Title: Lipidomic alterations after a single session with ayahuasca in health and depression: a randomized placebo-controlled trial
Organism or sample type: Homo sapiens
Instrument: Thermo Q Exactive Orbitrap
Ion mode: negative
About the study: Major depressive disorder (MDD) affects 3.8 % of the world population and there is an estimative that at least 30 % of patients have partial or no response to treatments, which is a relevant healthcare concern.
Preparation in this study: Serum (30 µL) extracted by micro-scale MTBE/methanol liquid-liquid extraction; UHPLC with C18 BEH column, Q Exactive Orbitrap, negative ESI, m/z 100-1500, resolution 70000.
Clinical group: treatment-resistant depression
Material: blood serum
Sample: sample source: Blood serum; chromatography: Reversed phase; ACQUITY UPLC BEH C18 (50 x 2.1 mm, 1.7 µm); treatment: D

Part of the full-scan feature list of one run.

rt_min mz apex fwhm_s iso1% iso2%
9.01 264.9462 2.1e5 12 - -
9.01 257.1396 2.0e5 10 - -
9.01 411.3483 2.0e5 5 - -
9.01 146.9628 1.6e5 5 - -
9.01 116.4532 1.6e5 77 - -
9.01 217.1081 1.6e5 6 - -
9.01 125.0970 1.6e5 10 - -
9.01 390.9140 1.3e5 4 - -
9.02 132.8678 2.3e5 42 - -
9.02 287.0447 2.2e5 6 - -
9.02 156.9984 2.1e5 66 - -
9.02 271.2281 2.1e5 10 - -
9.02 597.2182 2.1e5 11 - -
9.02 353.3422 1.8e5 4 - -
9.02 366.2705 1.5e5 9 - -
9.02 173.1182 1.3e5 4 - -
9.04 495.3443 3.8e5 4 - -
9.04 465.3610 3.6e5 27 - -
9.04 621.2078 1.9e5 6 - -
9.04 141.0616 1.8e5 61 - -
9.04 333.1551 1.5e5 14 - -
9.05 509.3596 4.5e5 4 - -
9.05 522.2388 2.8e5 24 - -
9.05 548.2974 2.7e5 25 - -
9.05 118.9694 2.4e5 22 - -
9.05 508.4804 2.3e5 21 - -
9.05 241.1446 1.9e5 15 - -
9.05 619.3246 1.8e5 14 - -
9.05 466.5791 1.7e5 14 - -
9.05 300.2628 1.6e5 16 - -
9.05 336.9642 1.6e5 4 - -
9.06 557.3009 4.5e5 41 - -
9.06 300.0809 2.3e5 8 - -
9.06 793.5681 2.0e5 15 - -
9.06 213.0154 1.7e5 16 - -
9.06 239.1290 1.7e5 10 - -
9.06 294.1791 1.4e5 3 - -
9.06 178.9632 1.1e5 7 - -
9.06 194.9282 9.7e4 5 - -
9.07 604.2522 4.2e5 45 - -
9.07 271.1189 3.1e5 17 - -
9.07 319.0336 2.3e5 44 - -
9.07 577.5203 2.2e5 11 - -
9.07 215.1288 2.1e5 42 - -
9.07 234.1579 2.1e5 48 - -
9.07 137.0607 1.2e5 6 - -
9.08 141.0107 3.1e5 3 - -
9.08 387.2747 2.6e5 9 - -
9.08 227.1653 2.3e5 68 - -
9.08 255.9487 1.8e5 10 - -
9.08 369.3013 1.7e5 5 - -
9.08 434.8609 1.7e5 24 - -
9.08 229.1444 1.6e5 13 - -
9.10 715.2863 3.0e5 41 - -
9.10 203.0296 2.2e5 21 - -
9.10 157.0505 1.9e5 21 - -
9.10 112.9823 1.6e5 9 - -
9.11 595.2756 4.3e5 19 - -
9.11 582.3770 3.2e5 10 - -
9.11 579.5350 2.9e5 18 - -
9.11 852.6117 2.7e5 8 - -
9.11 301.1657 2.3e5 14 - -
9.11 361.0119 2.3e5 16 - -
9.11 479.3056 1.9e5 9 - -
9.11 331.1398 1.9e5 10 - -
9.11 224.0232 1.8e5 14 - -
9.11 643.3562 1.8e5 10 - -
9.11 532.2868 1.7e5 6 - -
9.11 433.3161 1.6e5 7 - -
9.11 248.0799 1.3e5 4 - -
9.12 615.2717 5.3e5 34 57 -
9.12 466.3442 4.9e5 9 - -
9.12 360.0168 2.3e5 72 - -
9.12 203.9907 2.2e5 44 - -
9.12 687.3087 2.2e5 29 - -
9.12 698.3288 2.1e5 55 - -
9.12 156.9441 1.9e5 49 - -
9.12 396.9834 1.7e5 8 - -
9.12 173.0818 1.7e5 68 - -
9.12 343.1758 1.3e5 6 - -
9.12 496.3405 1.3e5 7 - -
9.13 183.1026 2.8e5 84 - -
9.13 173.1182 2.1e5 10 - -
9.13 628.3436 2.0e5 12 - -
9.13 377.0035 1.9e5 17 - -
9.13 361.1869 1.6e5 6 - -
9.13 345.2285 1.5e5 7 - -
9.15 463.3281 2.2e5 38 - -
9.15 217.0883 2.0e5 77 - -
9.15 317.1968 1.6e5 9 - -
9.15 583.3816 1.6e5 6 - -
9.15 621.0027 1.4e5 8 - -
9.16 465.2535 3.3e5 13 - -
9.16 549.2954 2.7e5 6 - -
9.16 442.9794 1.7e5 6 - -
9.16 535.3859 1.6e5 6 - -
9.16 341.1957 1.5e5 7 - -
9.16 621.2616 1.5e5 6 - -
9.17 339.3265 4.7e5 27 - -
9.17 364.9854 2.7e5 4 - -
9.17 185.1183 2.6e5 55 - -
9.17 284.0303 2.5e5 75 - -
9.17 788.6002 1.9e5 16 - -
9.17 259.1551 1.7e5 43 - -
9.17 621.2079 1.6e5 4 - -
9.17 243.1601 1.5e5 6 - -
9.17 401.1816 1.4e5 8 - -
9.17 169.0170 1.3e5 8 - -
9.18 141.0230 3.0e5 7 - -
9.18 283.1917 1.5e5 4 - -
9.18 301.0107 1.2e5 6 - -
9.18 353.3426 1.2e5 6 - -
9.19 465.0338 4.0e5 12 34 -
9.19 199.1339 2.1e5 11 - -
9.19 168.0196 2.1e5 25 - -
9.19 411.3484 1.4e5 7 - -
9.20 766.2877 2.6e5 21 - -
9.20 681.3018 2.2e5 8 - -
9.20 635.5626 2.2e5 9 - -
9.20 216.9889 2.0e5 6 - -
9.20 101.0607 1.7e5 12 - -
9.20 389.1829 1.6e5 4 - -
9.20 475.2534 1.2e5 7 - -
9.22 359.2079 1.7e5 11 - -
9.22 180.0665 1.6e5 14 - -
9.22 202.9968 1.5e5 13 - -
9.23 293.8913 1.7e5 6 - -
9.23 275.1502 1.6e5 10 - -
9.23 509.3157 1.5e5 20 - -
9.23 299.1865 1.3e5 8 - -
9.24 228.0452 2.7e5 10 - -
9.24 271.2282 1.5e5 6 - -
9.24 356.9650 1.5e5 10 - -
9.25 866.5832 5.2e5 24 - -
9.25 697.3268 4.6e5 42 - -
9.25 586.3335 3.8e5 9 - -
9.25 581.5161 2.1e5 6 - -
9.25 369.3010 2.0e5 13 - -
9.25 763.5970 1.9e5 12 - -
9.25 285.2072 1.8e5 23 - -
9.25 264.9463 1.7e5 11 - -
9.25 327.2541 1.6e5 11 - -
9.25 673.3482 1.5e5 5 - -
9.25 526.3127 1.5e5 5 - -
9.25 407.2936 1.4e5 5 - -
9.25 269.0133 1.3e5 6 - -
9.25 382.3778 1.0e5 5 - -
9.26 787.5971 4.5e5 14 - -
9.26 202.0294 3.6e5 9 - -
9.26 816.5750 3.1e5 9 - -
9.26 588.3062 2.2e5 24 - -
9.26 285.2709 2.1e5 7 - -
9.26 517.2794 2.1e5 26 - -
9.26 407.2654 1.7e5 4 - -
9.26 716.2886 1.7e5 8 - -
9.26 647.5111 1.6e5 9 - -
9.26 508.4806 1.5e5 18 - -
9.26 428.9150 1.5e5 9 - -
9.26 148.9701 1.4e5 9 - -
9.26 209.0041 1.4e5 10 - -
9.26 224.0233 1.0e5 7 - -
9.28 557.2997 5.0e5 15 - -
9.28 318.9951 2.2e5 32 - -
9.28 403.1967 2.1e5 10 - -
9.28 200.1736 1.8e5 17 - -
9.28 245.9970 1.8e5 9 - -
9.28 415.1971 1.5e5 4 - -
9.28 197.3093 1.4e5 10 - -
9.28 127.0400 1.3e5 13 - -
9.28 227.0924 1.0e5 6 - -
9.29 229.0380 5.0e5 130 - -
9.29 597.3493 2.0e5 17 - -
9.29 946.5790 2.0e5 11 - -
9.29 561.3252 1.9e5 11 - -
9.29 113.0608 1.8e5 7 - -
9.29 259.1187 1.7e5 6 - -
9.29 659.5499 1.7e5 14 - -
9.29 343.1760 1.4e5 7 - -
9.29 385.1878 1.3e5 11 - -
9.30 548.2584 1.8e5 24 - -
9.30 336.9642 1.7e5 14 - -
9.30 241.1445 1.7e5 19 - -
9.30 532.2868 1.4e5 4 - -
9.30 301.1294 1.3e5 6 - -
9.31 229.1442 1.6e5 6 - -
9.31 227.1289 1.1e5 12 - -
9.31 197.5859 9.9e4 4 - -
9.32 639.5685 4.1e5 12 44 -
9.32 200.9450 1.4e5 21 - -
9.32 333.1555 1.3e5 7 - -
9.34 894.6153 1.7e5 6 - -
9.34 268.9015 1.5e5 4 - -
9.34 101.0609 1.3e5 4 - -
9.36 367.2852 1.8e5 9 - -
9.36 194.9282 1.4e5 4 - -
9.36 354.0138 1.2e5 5 - -
9.37 340.3299 1.6e5 4 - -
9.37 532.9817 1.4e5 6 - -
9.37 496.3404 1.0e5 6 - -
9.38 255.9488 2.0e5 25 - -
9.38 378.9849 1.8e5 39 - -
9.38 239.1287 1.4e5 6 - -
9.39 892.6072 4.4e5 35 - -
9.39 465.5697 2.4e5 13 - -
9.39 199.1340 1.8e5 14 - -
9.39 642.2631 1.7e5 8 - -
9.39 418.9132 1.3e5 11 - -
9.39 433.2451 1.3e5 9 - -
9.41 168.0196 2.2e5 9 - -
9.41 778.5877 2.1e5 12 - -
9.41 215.0099 2.1e5 86 - -
9.41 868.6067 1.9e5 8 - -
9.41 359.2076 1.7e5 5 - -
9.41 229.1079 1.6e5 20 - -
9.41 313.1297 1.5e5 11 - -
9.41 681.3019 1.5e5 23 - -
9.41 375.1663 1.4e5 8 - -
9.41 479.3059 1.3e5 7 - -
9.41 375.2027 1.3e5 17 - -
9.41 802.2649 1.3e5 8 - -
9.41 768.3159 1.2e5 6 - -
9.42 579.5347 2.1e5 8 - -
9.42 479.3744 1.6e5 9 - -
9.42 301.1655 1.6e5 18 - -
9.43 471.2899 2.7e5 7 - -
9.43 803.2622 1.9e5 13 - -
9.43 389.1818 1.7e5 14 - -
9.43 285.2707 1.7e5 17 - -
9.43 519.3485 1.3e5 13 - -
9.44 387.2028 1.7e5 21 - -
9.44 162.0196 1.3e5 8 - -
9.44 315.9275 1.1e5 8 - -
9.45 137.0274 3.7e5 7 - -
9.45 893.6107 2.7e5 37 - -
9.45 336.9643 1.6e5 4 - -
9.45 231.0873 1.5e5 4 - -
9.45 503.2860 1.5e5 11 - -
9.45 270.2522 1.4e5 9 - -
9.47 473.3838 3.6e5 5 - -
9.47 156.9809 1.3e5 14 - -
9.47 196.9942 1.1e5 9 - -
9.48 141.0115 2.5e5 7 - -
9.48 815.6279 1.6e5 24 - -
9.48 535.3857 1.5e5 14 - -
9.48 209.0670 1.5e5 4 - -
9.48 314.9152 1.2e5 18 - -
9.48 346.8783 1.1e5 6 - -
9.49 123.9020 1.7e5 40 - -
9.49 285.2072 1.4e5 35 - -
9.49 287.9115 1.4e5 13 - -
9.49 545.0149 1.2e5 6 - -
9.49 255.1237 1.1e5 4 - -
9.49 415.1975 1.0e5 6 - -
9.49 419.2285 1.0e5 4 - -
9.50 301.0776 1.6e5 24 - -
9.50 565.2677 1.2e5 7 - -
9.52 126.9050 1.6e5 37 - -
9.52 113.0608 1.5e5 10 - -
9.52 363.0423 1.0e5 6 - -
9.52 155.1077 1.0e5 6 - -
9.52 168.0301 1.0e5 4 - -
9.53 870.6224 2.4e5 15 - -
9.53 176.9810 1.5e5 30 - -
9.53 213.1135 1.3e5 16 - -
9.53 350.9470 1.1e5 5 - -
9.54 257.1031 2.0e5 54 - -
9.54 202.9969 1.8e5 44 - -
9.54 200.1737 1.8e5 14 - -
9.54 239.0928 1.4e5 6 - -
9.54 287.1501 1.4e5 6 - -
9.55 642.5418 1.4e5 6 - -
9.55 241.1444 1.3e5 5 - -
9.56 665.5831 1.6e5 5 - -
9.56 245.9969 1.3e5 15 - -
9.56 101.0608 1.2e5 7 - -
9.56 361.2234 9.2e4 4 - -
9.57 224.0232 1.2e5 7 - -
9.59 216.9944 3.9e5 19 - -
9.59 465.0440 1.5e5 14 - -
9.59 434.8609 1.4e5 7 - -
9.59 377.0040 1.4e5 8 - -
9.59 245.1032 1.3e5 18 - -
9.59 371.2072 1.2e5 4 - -
9.60 301.0106 1.6e5 11 - -
9.60 512.3273 1.4e5 6 - -
9.60 317.1967 1.4e5 19 - -
9.60 460.3304 1.0e5 6 - -
9.61 183.0046 1.6e5 9 - -
9.61 767.2856 1.6e5 4 - -
9.61 465.0389 1.5e5 13 - -
9.61 461.2398 1.5e5 24 - -
9.61 894.6150 1.5e5 8 - -
9.61 690.5608 1.4e5 5 - -
9.61 871.6255 1.3e5 12 - -
9.61 301.1293 1.3e5 21 - -
9.61 515.2812 1.3e5 9 - -
9.61 347.1712 1.3e5 24 - -
9.61 127.9965 1.2e5 4 - -
9.61 229.1442 1.2e5 9 - -
9.62 141.0224 2.7e5 21 - -
9.62 537.3892 2.0e5 7 - -
9.62 428.9150 2.0e5 13 - -
9.62 221.9994 1.5e5 7 - -
9.63 853.5889 2.4e5 11 - -
9.63 616.2713 1.6e5 11 - -
9.63 403.1970 1.5e5 18 - -
9.63 743.2943 1.5e5 7 - -
9.63 298.2468 1.3e5 5 - -
9.63 173.0454 1.2e5 6 - -
9.63 141.0920 9.7e4 7 - -
9.65 216.9919 4.3e5 72 - -
9.65 268.9013 2.2e5 17 - -
9.65 225.1132 2.1e5 13 - -
9.65 532.9817 1.5e5 9 - -
9.65 346.8785 1.3e5 12 - -
9.65 433.3167 1.3e5 10 - -
9.66 408.8697 1.5e5 17 - -
9.66 407.2649 1.3e5 5 - -
9.66 361.1868 1.3e5 9 - -
9.66 315.9272 1.2e5 6 - -
9.67 235.9536 2.9e5 69 - -
9.67 276.9430 1.1e5 9 - -
9.68 558.3018 1.6e5 13 - -
9.68 276.9312 1.5e5 12 - -
9.68 433.2082 1.3e5 11 - -
9.68 659.5501 1.2e5 14 - -
9.68 229.0445 1.2e5 9 - -
9.68 294.1792 1.1e5 8 - -
9.69 328.9590 2.3e5 46 - -
9.69 364.8889 1.7e5 17 - -
9.69 257.0519 1.1e5 6 - -
9.69 568.3524 1.0e5 8 - -
9.71 457.9988 1.8e5 25 - -
9.71 287.9116 1.5e5 22 - -
9.71 545.0148 1.4e5 5 - -
9.71 535.3856 1.4e5 9 - -
9.71 270.2520 1.4e5 6 - -
9.72 180.0666 1.8e5 42 - -
9.72 137.0246 1.2e5 4 - -
9.72 361.0118 1.1e5 17 - -
9.72 619.3249 9.9e4 4 - -
9.73 313.9310 3.3e5 52 - -
9.73 141.0620 1.4e5 14 - -
9.73 243.1601 1.4e5 41 - -
9.73 221.0665 1.4e5 9 - -
9.73 194.9279 1.2e5 10 - -
9.73 509.3156 1.2e5 17 - -
9.73 149.0094 1.0e5 6 - -
9.73 315.1811 9.6e4 7 - -
9.73 118.0411 9.6e4 9 - -
9.74 301.1655 1.6e5 19 - -
9.74 301.9806 1.4e5 9 - -
9.74 216.0043 1.2e5 8 - -
9.74 371.2076 1.1e5 4 - -
9.74 269.1760 1.0e5 7 - -
9.75 113.0609 1.5e5 10 - -
9.75 768.3157 1.4e5 17 - -
9.75 356.9647 1.3e5 24 - -
9.75 419.2288 1.1e5 7 - -
9.75 363.0425 9.7e4 11 - -
9.75 487.2901 9.7e4 6 - -
9.77 217.0139 4.0e5 12 - -
9.77 378.0583 1.1e5 5 - -
9.77 353.9290 9.2e4 4 - -
9.78 229.1079 1.1e5 7 - -
9.78 178.0954 1.1e5 10 - -
9.79 532.9814 1.4e5 4 - -
9.79 162.0196 1.3e5 10 - -
9.79 830.5912 1.2e5 7 - -
9.79 459.2604 1.2e5 8 - -
9.79 173.0455 9.7e4 10 - -
9.80 285.2707 1.4e5 9 - -
9.80 412.9505 1.3e5 9 - -
9.80 403.2334 1.2e5 10 - -
9.81 264.9462 1.6e5 25 - -
9.81 437.2762 1.5e5 12 - -
9.81 209.0042 1.3e5 9 - -
9.83 345.2283 1.2e5 6 - -
9.83 169.0170 1.1e5 5 - -
9.84 137.0275 4.5e5 34 - -
9.84 421.2997 1.4e5 6 - -
9.84 816.5754 1.3e5 7 - -
9.84 389.1818 1.3e5 16 - -
9.84 226.1449 8.9e4 9 - -
9.85 353.3425 2.4e5 44 - -
9.85 197.9631 2.2e5 14 - -
9.85 659.5494 1.4e5 6 - -
9.85 433.2088 1.2e5 4 - -
9.86 217.0134 3.7e5 6 - -
9.86 148.9701 2.0e5 24 - -
9.86 364.8891 1.7e5 15 - -
9.86 665.5730 1.6e5 6 - -
9.86 126.9871 9.9e4 4 - -
9.89 209.9690 2.1e5 48 - -
9.89 252.9787 2.0e5 20 - -
9.89 531.2841 1.5e5 9 - -
9.89 314.9152 1.2e5 10 - -
9.90 187.1338 9.8e4 5 - -
9.91 278.0007 1.4e5 16 - -
9.91 204.0264 1.4e5 14 - -
